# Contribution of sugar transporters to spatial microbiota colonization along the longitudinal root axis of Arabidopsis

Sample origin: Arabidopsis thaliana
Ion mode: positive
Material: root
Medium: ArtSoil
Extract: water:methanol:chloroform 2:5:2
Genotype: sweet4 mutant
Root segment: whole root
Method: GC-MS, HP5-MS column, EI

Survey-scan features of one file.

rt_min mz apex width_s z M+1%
9.89 144.1 1.4e3 2 - -
9.90 320.1 1.2e4 1 1 26
9.90 133.0 1.1e4 2 - -
9.90 132.0 8.4e3 2 - -
9.90 102.0 6.3e3 2 - -
9.90 114.0 5.6e3 2 - -
9.90 204.0 5.6e3 2 - -
9.90 191.0 4.7e3 2 1 22
9.90 294.1 4.6e3 2 1 25
9.90 230.1 4.6e3 1 - -
9.90 115.0 3.9e3 2 - -
9.90 172.0 3.5e3 2 - -
9.90 84.0 3.3e3 2 - -
9.90 159.1 3.2e3 1 - -
9.90 186.1 2.9e3 2 - -
9.90 217.1 2.4e3 4 - -
9.90 216.0 2.3e3 1 - -
9.90 231.1 2.1e3 2 - -
9.90 248.0 1.6e3 2 - -
9.90 176.0 1.5e3 2 - -
9.90 276.0 1.4e3 2 - -
9.90 190.0 1.3e3 1 - -
9.90 86.0 3.7e3 2 - -
9.90 70.0 3.2e3 2 - -
9.90 174.0 2.9e3 2 - -
9.90 85.1 8.4e3 2 - -
9.90 98.1 2.9e3 2 - -
9.90 112.0 2.0e3 2 - -
9.90 173.0 1.8e3 2 - -
9.91 87.0 6.4e3 2 - -
9.91 89.0 4.5e3 2 - -
9.91 99.1 3.6e3 2 - -
9.91 113.0 2.8e3 2 - -
9.91 154.1 1.9e3 2 - -
9.91 198.2 1.9e3 2 - -
9.91 228.2 5.2e3 2 1 21
9.91 83.0 4.1e3 2 - -
9.91 97.0 3.5e3 2 - -
9.91 157.0 3.0e3 2 - -
9.91 171.0 2.6e3 4 - -
9.93 142.1 3.5e3 1 - -
9.94 174.0 2.4e3 2 - -
9.96 228.0 1.4e3 2 - -
9.97 96.0 1.8e3 2 - -
9.98 156.0 2.8e3 2 - -
9.98 238.0 1.7e3 2 - -
9.98 68.0 1.6e3 2 - -
9.98 114.0 1.3e3 2 - -
9.98 337.1 3.5e3 2 1 31
9.98 181.1 2.9e3 1 - -
9.98 153.0 2.3e3 2 - -
9.98 283.1 6.5e3 2 1 26
9.98 157.0 1.3e3 2 - -
9.99 66.9 1.8e3 12 - -
9.99 355.1 9.6e3 2 1 31
9.99 266.9 9.0e3 1 1 29
9.99 443.2 4.6e3 1 - -
9.99 261.1 3.6e3 2 1 24
9.99 205.0 2.2e3 1 - -
9.99 444.1 2.2e3 1 - -
9.99 339.0 1.7e3 2 - -
9.99 191.0 3.5e3 2 - -
9.99 158.0 2.0e3 2 - -
9.99 445.1 1.6e3 1 1 46
10.00 239.1 5.3e3 2 1 25
10.00 254.1 3.5e3 2 - -
10.00 255.0 1.4e3 2 - -
10.03 72.0 1.2e4 2 - -
10.03 114.1 7.3e3 2 - -
10.03 128.1 4.7e3 2 - -
10.03 219.1 2.2e3 2 - -
10.03 143.0 5.2e3 2 - -
10.03 111.1 4.8e3 2 - -
10.03 95.0 2.3e3 2 - -
10.03 303.1 2.1e3 2 - -
10.03 125.0 1.2e3 2 - -
10.04 204.0 1.5e3 4 - -
10.04 174.0 1.8e3 2 - -
10.05 243.0 1.8e3 2 - -
10.05 224.0 1.6e3 2 1 23
10.06 181.1 1.9e3 2 - -
10.06 156.1 1.6e3 2 - -
10.06 283.1 1.3e3 2 1 27
10.06 139.0 2.8e3 2 - -
10.06 337.1 1.6e3 2 1 27
10.06 102.0 2.8e3 2 - -
10.07 220.1 1.0e4 2 1 23
10.07 275.1 1.8e3 1 1 31
10.07 154.1 3.9e3 2 - -
10.08 159.1 3.4e3 1 - -
10.08 83.0 2.1e3 2 - -
10.08 129.0 6.4e3 2 - -
10.08 141.1 3.9e3 2 - -
10.08 104.0 1.6e3 3 - -
10.08 125.0 1.6e3 2 - -
10.09 217.0 2.0e3 2 - -
10.09 139.9 1.4e3 1 - -
10.10 66.9 1.8e3 4 - -
10.11 174.0 1.3e3 1 - -
10.13 141.0 1.7e3 2 - -
